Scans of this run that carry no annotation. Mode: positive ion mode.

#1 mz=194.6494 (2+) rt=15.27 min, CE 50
'64.185' '3'; '70.065' '9'; '82.065' '4'; '84.081' '100'; '85.518' '4'; '86.096' '57'; '129.102' '18'; '129.488' '4'; '130.087' '7'; '135.044' '4'; '147.113' '5'; '148.586' '4'; '228.399' '9'; '228.429' '26'

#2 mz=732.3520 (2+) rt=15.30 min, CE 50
'171.076' '42'; '228.411' '67'; '261.065' '13'; '582.302' '62'; '582.798' '26'; '639.820' '19'; '732.350' '100'; '837.419' '14'; '950.470' '29'

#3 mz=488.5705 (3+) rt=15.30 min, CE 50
'171.076' '20'; '228.418' '100'; '311.800' '12'; '340.000' '11'; '389.703' '12'; '937.154' '15'; '1387.761' '15'

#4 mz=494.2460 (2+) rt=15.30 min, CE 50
'129.066' '32'; '129.103' '55'; '143.082' '21'; '153.359' '17'; '176.337' '17'; '228.418' '100'; '256.542' '17'; '320.697' '19'; '407.782' '19'; '432.220' '19'; '617.341' '24'; '647.130' '21'; '730.381' '34'

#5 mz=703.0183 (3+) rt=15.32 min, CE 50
'175.194' '8'; '228.418' '100'; '315.755' '7'; '343.486' '7'; '703.021' '26'; '882.942' '7'; '1430.331' '8'

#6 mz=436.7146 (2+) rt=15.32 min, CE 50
'104.352' '16'; '109.109' '13'; '129.102' '24'; '196.300' '14'; '198.806' '15'; '228.422' '100'

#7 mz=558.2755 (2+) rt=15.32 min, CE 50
'129.103' '35'; '144.468' '22'; '158.663' '24'; '163.595' '20'; '169.833' '21'; '173.146' '22'; '217.221' '21'; '228.399' '49'; '228.431' '100'; '261.638' '22'; '331.210' '23'; '381.085' '20'; '1115.610' '21'

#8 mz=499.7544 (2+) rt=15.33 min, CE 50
'115.087' '14'; '127.086' '9'; '128.071' '7'; '146.401' '7'; '160.701' '5'; '208.983' '6'; '228.407' '100'; '228.439' '27'; '235.817' '6'; '236.835' '7'; '645.325' '9'

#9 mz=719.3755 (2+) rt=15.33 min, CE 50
'228.418' '100'; '407.197' '15'; '556.171' '14'; '634.326' '18'; '805.388' '15'

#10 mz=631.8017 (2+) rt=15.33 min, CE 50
'172.018' '8'; '228.396' '21'; '228.427' '100'; '236.478' '8'

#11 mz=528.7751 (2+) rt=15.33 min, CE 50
'129.103' '93'; '173.766' '30'; '182.912' '37'; '187.109' '84'; '227.161' '31'; '228.381' '50'; '228.431' '100'; '228.443' '51'; '533.008' '31'; '663.574' '36'; '841.409' '62'; '870.435' '47'

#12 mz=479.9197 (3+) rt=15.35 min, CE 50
'213.693' '24'; '228.405' '100'; '228.436' '49'; '257.173' '25'; '286.691' '24'; '1018.986' '20'

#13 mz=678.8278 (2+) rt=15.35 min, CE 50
'155.081' '13'; '185.858' '12'; '187.108' '14'; '228.402' '98'; '228.434' '100'; '318.929' '14'; '353.959' '12'; '463.447' '15'; '724.927' '16'; '740.899' '14'; '1085.531' '16'

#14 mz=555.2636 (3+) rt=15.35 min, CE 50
'213.164' '18'; '228.398' '34'; '228.429' '100'; '240.744' '20'; '269.838' '18'; '375.363' '15'; '422.511' '17'; '498.395' '18'; '532.429' '16'

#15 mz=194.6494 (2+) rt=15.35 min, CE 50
'50.180' '21'; '51.141' '20'; '63.229' '24'; '70.065' '45'; '82.844' '23'; '84.081' '100'; '86.096' '39'; '98.060' '26'; '183.883' '23'; '228.423' '27'

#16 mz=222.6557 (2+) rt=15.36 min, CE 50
'60.056' '24'; '69.070' '13'; '70.065' '100'; '86.096' '85'; '108.122' '9'; '112.087' '13'; '175.120' '19'; '228.418' '68'; '314.198' '13'; '315.296' '11'

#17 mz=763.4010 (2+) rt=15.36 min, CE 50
'228.337' '19'; '228.384' '62'; '228.406' '100'; '228.456' '55'; '228.514' '18'; '249.931' '21'; '676.478' '22'

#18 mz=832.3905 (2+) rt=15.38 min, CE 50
'165.082' '11'; '176.472' '11'; '194.859' '12'; '228.410' '100'; '325.165' '12'; '424.697' '14'; '832.395' '42'

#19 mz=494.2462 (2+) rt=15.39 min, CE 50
'129.065' '29'; '129.103' '95'; '169.781' '32'; '173.239' '22'; '175.119' '40'; '189.954' '25'; '228.418' '100'; '363.309' '21'; '365.697' '50'; '432.222' '39'; '617.339' '32'; '730.387' '82'

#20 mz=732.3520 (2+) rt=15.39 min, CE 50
'194.894' '16'; '228.400' '55'; '228.432' '100'; '263.994' '16'; '491.103' '15'; '582.301' '53'; '732.353' '73'

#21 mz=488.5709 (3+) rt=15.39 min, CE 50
'224.286' '27'; '228.419' '100'; '229.977' '26'; '276.422' '30'; '292.296' '24'; '582.300' '74'; '639.814' '39'

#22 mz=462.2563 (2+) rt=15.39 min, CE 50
'127.086' '43'; '212.494' '29'; '228.427' '100'; '244.384' '27'; '301.187' '38'; '303.520' '24'; '427.241' '30'

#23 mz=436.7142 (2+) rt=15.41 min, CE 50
'99.659' '15'; '110.158' '14'; '115.087' '17'; '127.087' '17'; '129.102' '32'; '130.086' '15'; '155.081' '13'; '228.423' '100'; '501.206' '33'; '629.266' '43'; '699.639' '13'; '826.311' '14'

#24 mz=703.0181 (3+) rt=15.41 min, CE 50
'228.407' '100'; '228.439' '28'; '628.507' '9'; '703.014' '56'; '780.901' '21'; '1607.626' '10'; '1689.825' '10'

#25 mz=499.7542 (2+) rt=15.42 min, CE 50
'115.087' '13'; '127.086' '16'; '128.071' '8'; '228.397' '37'; '228.429' '100'; '231.378' '8'; '300.222' '8'; '315.809' '7'; '645.330' '8'; '684.642' '7'; '929.934' '11'

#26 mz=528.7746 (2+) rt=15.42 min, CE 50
'123.584' '35'; '129.103' '100'; '186.976' '32'; '227.137' '35'; '228.406' '55'; '228.433' '77'; '658.944' '38'; '670.904' '36'; '841.413' '48'

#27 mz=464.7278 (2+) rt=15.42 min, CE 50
'107.642' '30'; '141.066' '32'; '228.412' '100'; '228.524' '27'; '316.153' '30'; '336.387' '28'; '371.696' '42'; '572.317' '32'

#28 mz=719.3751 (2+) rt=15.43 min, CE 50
'197.677' '26'; '227.693' '26'; '228.385' '74'; '228.404' '100'; '228.456' '79'; '282.975' '27'; '566.840' '26'; '883.533' '26'; '1070.029' '27'

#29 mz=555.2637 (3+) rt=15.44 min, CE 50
'187.108' '61'; '226.084' '24'; '228.401' '90'; '228.433' '100'; '311.898' '26'; '506.754' '31'; '605.783' '100'; '606.780' '33'; '725.344' '43'; '1210.759' '25'

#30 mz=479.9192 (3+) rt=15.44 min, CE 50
'228.407' '100'; '228.439' '31'; '276.155' '6'; '317.219' '7'; '333.320' '6'; '463.062' '7'; '612.040' '9'

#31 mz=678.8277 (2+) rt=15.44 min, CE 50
'145.770' '10'; '155.082' '19'; '161.249' '10'; '187.108' '13'; '224.786' '14'; '228.408' '100'; '228.439' '25'; '307.134' '11'; '444.240' '11'; '483.248' '12'

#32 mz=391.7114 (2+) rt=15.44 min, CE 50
'84.045' '16'; '84.081' '100'; '88.987' '16'; '105.361' '13'; '110.071' '69'; '129.102' '18'; '228.423' '27'; '254.478' '16'; '741.365' '17'

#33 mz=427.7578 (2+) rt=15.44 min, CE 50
'110.072' '74'; '125.059' '24'; '129.102' '27'; '179.635' '22'; '228.405' '100'; '228.436' '47'; '432.477' '20'

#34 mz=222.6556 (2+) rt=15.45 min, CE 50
'60.056' '21'; '70.065' '100'; '83.583' '10'; '86.097' '22'; '109.237' '10'; '175.119' '13'; '176.681' '10'; '181.270' '10'; '187.149' '10'; '228.402' '34'; '228.434' '32'; '232.652' '11'; '333.172' '10'

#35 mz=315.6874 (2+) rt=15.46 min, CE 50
'70.065' '61'; '72.081' '90'; '84.080' '100'; '111.544' '16'; '118.137' '13'; '129.102' '77'; '151.166' '22'; '175.119' '18'; '228.406' '55'; '228.437' '20'; '368.824' '12'; '446.237' '24'

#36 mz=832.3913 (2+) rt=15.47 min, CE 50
'157.110' '6'; '228.406' '100'; '228.438' '38'; '250.901' '6'; '252.009' '6'; '257.174' '6'; '310.330' '6'; '463.564' '6'; '565.543' '6'; '832.391' '59'

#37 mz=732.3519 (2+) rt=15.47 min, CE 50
'171.076' '31'; '211.673' '18'; '228.411' '65'; '296.027' '16'; '582.307' '51'; '639.819' '26'; '732.347' '100'

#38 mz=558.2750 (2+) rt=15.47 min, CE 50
'129.066' '34'; '129.103' '73'; '228.404' '100'; '228.435' '55'; '382.861' '36'; '693.412' '29'; '730.386' '42'

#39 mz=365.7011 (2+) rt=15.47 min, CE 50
'84.045' '22'; '84.080' '27'; '86.097' '44'; '102.055' '22'; '112.087' '36'; '159.076' '16'; '174.792' '15'; '194.325' '14'; '228.401' '81'; '228.433' '100'

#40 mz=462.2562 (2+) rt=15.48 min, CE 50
'110.648' '33'; '112.087' '51'; '115.087' '37'; '127.087' '81'; '129.102' '63'; '147.113' '51'; '155.081' '57'; '169.109' '85'; '197.103' '64'; '226.154' '31'; '228.412' '67'; '244.166' '45'; '257.171' '43'; '289.227' '29'; '301.188' '37'; '317.008' '31'; '427.239' '47'; '455.238' '90'; '462.259' '65'; '517.273' '33'; '595.334' '100'; '623.323' '43'; '652.353' '68'; '680.348' '90'

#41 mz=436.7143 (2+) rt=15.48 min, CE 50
'96.774' '10'; '98.617' '10'; '101.095' '11'; '115.547' '10'; '129.103' '13'; '228.410' '100'; '228.441' '15'; '244.164' '14'; '295.069' '9'; '350.627' '10'; '448.582' '10'; '501.212' '20'; '629.263' '23'

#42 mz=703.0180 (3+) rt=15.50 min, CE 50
'152.082' '10'; '197.104' '14'; '228.405' '40'; '228.436' '18'; '470.118' '11'; '493.244' '12'; '703.019' '100'; '883.454' '11'; '1690.661' '12'

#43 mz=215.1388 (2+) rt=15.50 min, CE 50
'60.056' '7'; '70.065' '100'; '71.069' '3'; '72.081' '8'; '116.071' '3'; '169.134' '2'; '175.119' '4'; '215.140' '4'; '228.396' '2'; '228.427' '10'; '274.188' '2'

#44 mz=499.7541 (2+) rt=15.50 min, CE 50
'115.314' '19'; '228.428' '100'; '443.817' '18'; '679.855' '19'

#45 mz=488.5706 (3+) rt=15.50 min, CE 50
'228.428' '100'; '281.337' '17'; '774.590' '19'

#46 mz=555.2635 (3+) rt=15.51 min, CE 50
'187.108' '93'; '228.401' '73'; '228.433' '100'; '506.750' '27'; '605.784' '54'; '606.278' '37'; '666.955' '29'; '698.308' '29'; '725.345' '42'

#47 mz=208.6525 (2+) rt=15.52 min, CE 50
'60.055' '8'; '69.070' '11'; '70.065' '100'; '81.037' '7'; '84.044' '15'; '84.081' '55'; '86.096' '39'; '102.583' '6'; '112.087' '14'; '125.071' '7'; '129.102' '11'; '142.398' '6'; '175.119' '7'; '181.098' '14'; '228.417' '39'; '247.906' '7'; '303.211' '7'

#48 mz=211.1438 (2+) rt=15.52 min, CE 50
'53.643' '9'; '70.065' '80'; '72.081' '26'; '84.044' '15'; '84.081' '19'; '86.097' '15'; '98.060' '100'; '98.244' '8'; '111.056' '24'; '148.294' '8'; '211.144' '25'; '228.404' '84'; '228.437' '48'

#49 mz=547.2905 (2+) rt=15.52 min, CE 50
'129.103' '30'; '228.418' '100'; '285.166' '17'; '337.158' '14'; '581.316' '20'; '609.312' '46'

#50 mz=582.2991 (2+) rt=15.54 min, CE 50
'122.073' '11'; '126.632' '11'; '127.087' '16'; '138.772' '11'; '143.081' '14'; '155.082' '15'; '155.358' '12'; '171.076' '22'; '175.119' '21'; '197.104' '42'; '228.412' '100'; '390.705' '19'; '399.072' '11'; '582.300' '94'; '683.353' '13'; '708.682' '12'; '950.462' '27'

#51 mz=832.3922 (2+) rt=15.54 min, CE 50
'228.401' '53'; '228.431' '83'; '832.395' '100'; '966.466' '25'; '1177.333' '25'; '1451.497' '23'

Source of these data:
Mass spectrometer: Thermo Orbitrap Exploris 240
Run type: pooled QC
Sample: material: Bacterial cells
Study: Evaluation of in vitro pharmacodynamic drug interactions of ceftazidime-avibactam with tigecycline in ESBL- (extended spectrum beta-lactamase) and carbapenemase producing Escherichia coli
